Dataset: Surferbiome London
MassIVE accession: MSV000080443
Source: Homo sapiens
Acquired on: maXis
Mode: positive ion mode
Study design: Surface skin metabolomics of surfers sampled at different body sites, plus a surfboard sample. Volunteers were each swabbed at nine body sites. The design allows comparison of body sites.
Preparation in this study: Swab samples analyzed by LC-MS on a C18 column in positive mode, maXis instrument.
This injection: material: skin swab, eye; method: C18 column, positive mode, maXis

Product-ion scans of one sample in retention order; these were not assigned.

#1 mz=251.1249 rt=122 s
251.126 / 1.000, 150.022 / 0.281, 152.078 / 0.275, 230.091 / 0.243, 215.136 / 0.227, 211.134 / 0.223, 149.064 / 0.214, 151.036 / 0.214, 197.115 / 0.204, 167.066 / 0.201, 148.119 / 0.197, 162.093 / 0.191, 233.088 / 0.188, 234.112 / 0.188, 152.044 / 0.184, 176.013 / 0.184, 145.048 / 0.181, 121.089 / 0.178, 121.106 / 0.178, 141.092 / 0.178, 182.061 / 0.178, 194.074 / 0.178

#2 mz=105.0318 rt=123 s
105.033 / 1.000, 77.038 / 0.137, 102.023 / 0.118

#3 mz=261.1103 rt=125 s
261.112 / 1.000, 153.091 / 0.514, 227.127 / 0.469, 227.154 / 0.412, 143.108 / 0.311, 225.111 / 0.263, 165.090 / 0.236, 127.071 / 0.233, 207.138 / 0.230, 243.116 / 0.226, 191.103 / 0.223, 221.045 / 0.223, 209.114 / 0.206, 95.084 / 0.203, 173.132 / 0.199, 109.064 / 0.196, 228.171 / 0.193, 245.094 / 0.193, 117.936 / 0.189, 169.086 / 0.189, 137.097 / 0.186, 244.133 / 0.186

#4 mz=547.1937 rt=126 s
337.105 / 1.000, 338.107 / 0.185, 233.080 / 0.163, 163.076 / 0.131, 283.151 / 0.070, 365.136 / 0.068, 387.166 / 0.068, 139.045 / 0.057, 167.077 / 0.055, 427.160 / 0.051, 389.182 / 0.047, 113.042 / 0.046, 185.084 / 0.046, 258.076 / 0.046, 230.061 / 0.044, 267.160 / 0.044, 416.009 / 0.044, 284.147 / 0.044, 261.061 / 0.043, 205.086 / 0.042, 336.911 / 0.042, 204.083 / 0.041

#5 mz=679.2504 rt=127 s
365.136 / 1.000, 337.104 / 0.609, 366.141 / 0.339, 367.141 / 0.086, 338.107 / 0.079, 518.267 / 0.050, 243.103 / 0.047, 150.065 / 0.045, 156.140 / 0.043, 309.328 / 0.041, 441.243 / 0.041, 153.090 / 0.040, 336.334 / 0.040, 287.051 / 0.038, 185.079 / 0.037, 224.073 / 0.035, 233.080 / 0.035, 339.102 / 0.035, 357.101 / 0.035, 438.150 / 0.034, 319.046 / 0.034, 357.232 / 0.034

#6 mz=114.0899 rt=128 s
114.090 / 1.000, 95.090 / 0.132, 96.079 / 0.070, 97.063 / 0.069

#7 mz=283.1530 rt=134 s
283.150 / 1.000, 265.108 / 0.321, 281.141 / 0.258, 249.145 / 0.217, 267.155 / 0.205, 133.084 / 0.172, 249.164 / 0.158, 255.104 / 0.152, 148.095 / 0.148, 205.084 / 0.148, 206.093 / 0.146, 270.063 / 0.146, 159.118 / 0.144, 125.060 / 0.142, 151.071 / 0.142, 177.043 / 0.142, 249.059 / 0.140, 266.143 / 0.140, 132.088 / 0.138, 110.978 / 0.134, 120.083 / 0.134, 179.064 / 0.132

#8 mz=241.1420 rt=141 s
241.142 / 1.000, 225.148 / 0.345, 223.131 / 0.264, 99.043 / 0.235, 189.126 / 0.209, 141.087 / 0.198, 121.098 / 0.196, 207.133 / 0.195, 205.124 / 0.182, 105.033 / 0.173, 163.112 / 0.173, 149.093 / 0.168, 181.083 / 0.165, 95.061 / 0.159, 139.078 / 0.159, 221.081 / 0.145, 155.069 / 0.136, 116.917 / 0.131, 85.027 / 0.127, 177.129 / 0.127, 111.044 / 0.126, 196.165 / 0.126

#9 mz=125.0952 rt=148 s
125.096 / 1.000, 107.084 / 0.615, 108.086 / 0.194, 83.047 / 0.168, 106.095 / 0.161, 81.071 / 0.153, 96.089 / 0.145, 122.949 / 0.036

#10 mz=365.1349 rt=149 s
365.138 / 1.000, 209.080 / 0.149, 334.173 / 0.101, 123.046 / 0.088, 253.110 / 0.086, 237.113 / 0.085, 272.070 / 0.082, 346.242 / 0.081, 177.139 / 0.079, 354.087 / 0.079, 305.231 / 0.077, 171.103 / 0.076, 218.104 / 0.076, 222.083 / 0.076, 236.228 / 0.076, 235.093 / 0.074, 219.032 / 0.073, 307.126 / 0.073, 181.001 / 0.072, 221.078 / 0.072, 270.073 / 0.072, 165.088 / 0.069

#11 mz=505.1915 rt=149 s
145.047 / 1.000, 163.060 / 0.781, 337.107 / 0.613, 307.114 / 0.580, 199.095 / 0.563, 265.143 / 0.460, 181.088 / 0.437, 265.110 / 0.401, 305.172 / 0.401, 279.125 / 0.374, 127.040 / 0.354, 103.037 / 0.341, 289.105 / 0.338, 251.118 / 0.331, 269.139 / 0.328, 289.133 / 0.324, 281.133 / 0.318, 211.091 / 0.301, 209.081 / 0.298, 267.112 / 0.292, 283.152 / 0.288, 149.059 / 0.278

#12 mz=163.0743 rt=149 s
163.074 / 1.000, 105.033 / 0.382, 160.077 / 0.236, 139.989 / 0.194, 116.031 / 0.149, 119.000 / 0.134, 146.036 / 0.123, 103.048 / 0.118, 131.045 / 0.118, 135.079 / 0.118, 136.075 / 0.107, 132.056 / 0.099, 142.999 / 0.092, 144.013 / 0.037

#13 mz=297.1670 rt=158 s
297.168 / 1.000, 245.113 / 0.179, 149.059 / 0.168, 97.065 / 0.161, 133.102 / 0.144, 149.095 / 0.144, 167.104 / 0.143, 125.056 / 0.140, 181.156 / 0.129, 295.158 / 0.115, 137.022 / 0.111, 173.057 / 0.108, 183.110 / 0.108, 113.059 / 0.106, 115.035 / 0.104, 95.084 / 0.101, 107.082 / 0.099, 203.070 / 0.099, 285.081 / 0.095, 257.247 / 0.094, 279.153 / 0.094, 107.046 / 0.091

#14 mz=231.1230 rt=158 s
231.125 / 1.000, 105.032 / 0.331, 149.094 / 0.274, 213.111 / 0.256, 197.114 / 0.254, 215.129 / 0.221, 111.078 / 0.209, 167.106 / 0.209, 207.047 / 0.206, 179.108 / 0.199, 195.090 / 0.189, 186.055 / 0.187, 157.086 / 0.177, 209.058 / 0.174, 223.110 / 0.174, 151.117 / 0.172, 95.082 / 0.167, 112.084 / 0.167, 212.135 / 0.164, 179.038 / 0.162, 121.060 / 0.159, 175.093 / 0.152

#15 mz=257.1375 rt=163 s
257.135 / 1.000, 163.076 / 0.287, 239.163 / 0.205, 239.127 / 0.184, 199.099 / 0.156, 238.156 / 0.152, 181.051 / 0.139, 133.099 / 0.125, 221.118 / 0.121, 111.079 / 0.117, 101.058 / 0.104, 129.056 / 0.104, 241.146 / 0.101, 93.069 / 0.099, 143.070 / 0.099, 181.086 / 0.099, 142.982 / 0.095, 221.160 / 0.093, 203.102 / 0.092, 99.043 / 0.091, 135.072 / 0.091, 178.095 / 0.091

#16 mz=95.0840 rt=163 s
95.085 / 1.000, 89.339 / 0.264

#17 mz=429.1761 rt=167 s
251.127 / 1.000, 233.115 / 0.407, 133.053 / 0.405, 201.088 / 0.341, 219.101 / 0.322, 252.132 / 0.310, 181.082 / 0.193, 205.088 / 0.176, 175.072 / 0.168, 412.244 / 0.163, 118.085 / 0.157, 179.055 / 0.157, 207.102 / 0.156, 216.121 / 0.151, 253.129 / 0.145, 268.162 / 0.136, 269.138 / 0.133, 329.115 / 0.131, 158.076 / 0.122, 194.082 / 0.119, 184.069 / 0.116, 300.212 / 0.112

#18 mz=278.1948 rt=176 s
243.159 / 1.000, 245.134 / 0.884, 143.103 / 0.729, 227.126 / 0.639, 233.131 / 0.639, 261.126 / 0.633, 159.065 / 0.478, 159.083 / 0.478, 97.100 / 0.465, 225.140 / 0.445, 182.086 / 0.439, 244.180 / 0.439, 115.071 / 0.432, 221.116 / 0.432, 254.069 / 0.426, 99.043 / 0.419, 126.121 / 0.419, 171.101 / 0.419, 234.138 / 0.419, 259.163 / 0.419, 121.065 / 0.413, 237.091 / 0.413

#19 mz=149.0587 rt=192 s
149.059 / 1.000, 105.031 / 0.239, 134.007 / 0.061, 101.094 / 0.057, 109.053 / 0.053, 121.098 / 0.049, 97.957 / 0.046, 131.976 / 0.044, 76.956 / 0.043, 107.950 / 0.039, 107.086 / 0.038, 123.004 / 0.038, 95.082 / 0.036, 107.043 / 0.033, 131.100 / 0.013, 91.987 / 0.012, 89.061 / 0.009

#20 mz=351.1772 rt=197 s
351.178 / 1.000, 349.196 / 0.218, 335.184 / 0.150, 349.166 / 0.150, 230.067 / 0.141, 236.128 / 0.140, 151.095 / 0.134, 127.075 / 0.133, 183.098 / 0.125, 194.143 / 0.120, 315.189 / 0.120, 153.088 / 0.118, 313.062 / 0.107, 319.099 / 0.102, 333.302 / 0.098, 251.162 / 0.097, 222.113 / 0.092, 131.091 / 0.090, 247.083 / 0.090, 135.077 / 0.089, 316.208 / 0.087, 333.205 / 0.087

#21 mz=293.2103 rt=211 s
99.043 / 1.000, 193.156 / 1.000, 277.187 / 0.965, 157.098 / 0.888, 147.119 / 0.796, 193.100 / 0.782, 161.135 / 0.740, 175.147 / 0.740, 137.093 / 0.719, 235.130 / 0.683, 95.087 / 0.676, 276.202 / 0.655, 275.200 / 0.641, 220.033 / 0.634, 135.079 / 0.585, 184.125 / 0.585, 95.047 / 0.535, 200.110 / 0.528, 139.038 / 0.514, 207.136 / 0.514, 155.105 / 0.507, 215.099 / 0.507

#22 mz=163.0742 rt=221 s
163.076 / 1.000, 105.032 / 0.675, 95.088 / 0.233, 87.046 / 0.210, 132.985 / 0.207, 140.983 / 0.207, 129.087 / 0.197, 132.051 / 0.174, 127.092 / 0.171, 149.020 / 0.167, 145.993 / 0.157, 106.023 / 0.154, 97.992 / 0.138, 146.108 / 0.138, 145.070 / 0.134, 131.137 / 0.075

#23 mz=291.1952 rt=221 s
291.197 / 1.000, 147.120 / 0.890, 159.110 / 0.731, 135.079 / 0.710, 151.110 / 0.658, 173.132 / 0.626, 256.167 / 0.584, 272.155 / 0.469, 273.190 / 0.458, 270.148 / 0.447, 194.065 / 0.389, 165.093 / 0.384, 205.144 / 0.384, 137.969 / 0.379, 189.157 / 0.379, 231.130 / 0.379, 272.127 / 0.379, 175.147 / 0.374, 105.031 / 0.337, 109.099 / 0.337, 111.081 / 0.337, 276.194 / 0.337

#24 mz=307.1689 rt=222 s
307.169 / 1.000, 107.048 / 0.601, 131.049 / 0.454, 187.112 / 0.319, 133.063 / 0.260, 173.094 / 0.219, 107.086 / 0.171, 213.125 / 0.165, 99.045 / 0.139, 245.120 / 0.133, 147.080 / 0.132, 291.190 / 0.125, 132.049 / 0.110, 249.182 / 0.106, 141.089 / 0.094, 281.318 / 0.083, 217.176 / 0.082, 96.975 / 0.080, 197.115 / 0.078, 125.094 / 0.077, 190.134 / 0.076, 119.086 / 0.074

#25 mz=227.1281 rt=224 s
227.129 / 1.000, 149.059 / 0.227, 163.111 / 0.130, 135.117 / 0.112, 209.117 / 0.073, 181.123 / 0.070, 211.095 / 0.059, 209.154 / 0.043, 105.033 / 0.041, 127.074 / 0.039, 95.086 / 0.037, 127.109 / 0.028, 145.098 / 0.027, 93.070 / 0.026, 164.111 / 0.025, 191.141 / 0.022, 123.080 / 0.018, 107.085 / 0.018, 107.049 / 0.018, 173.101 / 0.018, 111.081 / 0.017, 121.097 / 0.016

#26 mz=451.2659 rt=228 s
451.265 / 1.000, 449.215 / 0.218, 449.252 / 0.189, 177.114 / 0.114, 89.058 / 0.113, 133.084 / 0.098, 433.262 / 0.093, 415.204 / 0.091, 225.113 / 0.084, 155.096 / 0.082, 377.263 / 0.078, 265.137 / 0.077, 109.064 / 0.075, 245.138 / 0.067, 435.272 / 0.065, 335.179 / 0.064, 434.265 / 0.064, 205.121 / 0.062, 417.238 / 0.058, 151.046 / 0.054, 231.124 / 0.054, 189.128 / 0.054

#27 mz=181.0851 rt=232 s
181.083 / 1.000, 135.078 / 0.428, 145.101 / 0.338, 92.055 / 0.286, 112.082 / 0.278, 176.053 / 0.278, 165.119 / 0.263, 163.094 / 0.256, 164.099 / 0.256, 167.041 / 0.256, 158.039 / 0.252, 120.030 / 0.244, 159.068 / 0.233, 163.075 / 0.233, 91.053 / 0.229, 99.045 / 0.229, 123.045 / 0.229, 159.972 / 0.226, 109.101 / 0.214, 133.075 / 0.214, 117.067 / 0.203, 165.088 / 0.203

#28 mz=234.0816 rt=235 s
234.081 / 1.000, 101.006 / 0.233, 193.123 / 0.229, 198.121 / 0.222, 173.124 / 0.219, 119.089 / 0.215, 147.141 / 0.215, 143.056 / 0.205, 157.081 / 0.205, 203.068 / 0.201, 217.118 / 0.201, 95.099 / 0.194, 162.096 / 0.194, 206.921 / 0.194, 143.180 / 0.191, 177.092 / 0.191, 216.132 / 0.188, 159.060 / 0.184, 222.102 / 0.184, 139.071 / 0.177, 167.058 / 0.174, 204.106 / 0.174

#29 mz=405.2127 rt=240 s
217.141 / 1.000, 387.199 / 0.984, 373.223 / 0.979, 227.127 / 0.953, 231.122 / 0.665, 199.093 / 0.612, 244.123 / 0.564, 385.219 / 0.525, 125.094 / 0.462, 217.110 / 0.451, 245.137 / 0.406, 159.098 / 0.393, 99.079 / 0.375, 229.141 / 0.343, 403.174 / 0.319, 223.092 / 0.317, 386.223 / 0.311, 171.101 / 0.298, 125.061 / 0.295, 123.079 / 0.288, 149.093 / 0.280, 387.229 / 0.272

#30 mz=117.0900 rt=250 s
117.092 / 1.000, 89.063 / 0.430
